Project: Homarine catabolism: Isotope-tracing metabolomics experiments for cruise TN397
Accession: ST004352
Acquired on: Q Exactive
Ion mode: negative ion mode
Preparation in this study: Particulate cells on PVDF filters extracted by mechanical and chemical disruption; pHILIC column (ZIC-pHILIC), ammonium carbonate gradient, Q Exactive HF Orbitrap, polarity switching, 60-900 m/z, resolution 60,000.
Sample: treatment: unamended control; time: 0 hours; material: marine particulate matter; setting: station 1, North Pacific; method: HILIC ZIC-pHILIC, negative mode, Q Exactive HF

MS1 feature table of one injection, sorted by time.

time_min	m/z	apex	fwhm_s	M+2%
8.02	61.0039	9.1e4	16	-
8.03	178.0715	2.7e5	13	-
8.03	301.8886	2.4e5	35	-
8.03	61.9981	1.7e5	37	-
8.05	116.0706	1.8e5	12	-
8.05	305.6793	6.8e4	17	-
8.06	61.1154	3.0e5	29	-
8.06	184.8223	1.8e5	37	-
8.06	292.0049	1.2e5	34	-
8.06	290.0071	1.1e5	37	-
8.06	197.9953	9.6e4	11	-
8.06	157.0115	7.9e4	8	-
8.08	96.9763	3.8e5	146	-
8.08	139.0156	6.8e4	4	-
8.08	115.0026	4.9e4	6	-
8.09	180.8414	3.6e5	40	-
8.09	277.9223	1.0e5	11	-
8.11	162.8402	1.4e5	11	-
8.11	303.6811	1.2e5	14	-
8.11	61.0270	1.1e5	14	-
8.11	215.0997	7.4e4	14	-
8.11	124.0636	5.3e4	11	-
8.12	180.8263	2.5e5	11	-
8.12	160.8422	1.9e5	18	-
8.12	61.0364	1.1e5	10	-
8.12	158.8442	1.1e5	28	-
8.12	74.9926	1.0e5	34	-
8.12	138.0187	9.2e4	51	-
8.14	182.8243	3.6e5	35	-
8.14	218.8959	1.0e5	35	-
8.15	253.8836	9.0e4	17	-
8.15	256.2363	7.1e4	7	-
8.15	330.8618	7.0e4	12	-
8.17	96.9837	1.2e5	34	-
8.17	177.8688	9.8e4	21	-
8.18	178.8434	4.0e5	37	-
8.18	129.0911	9.7e4	57	-
8.18	95.9749	8.3e4	23	-
8.20	303.8866	1.9e5	10	-
8.20	61.0362	1.6e5	7	-
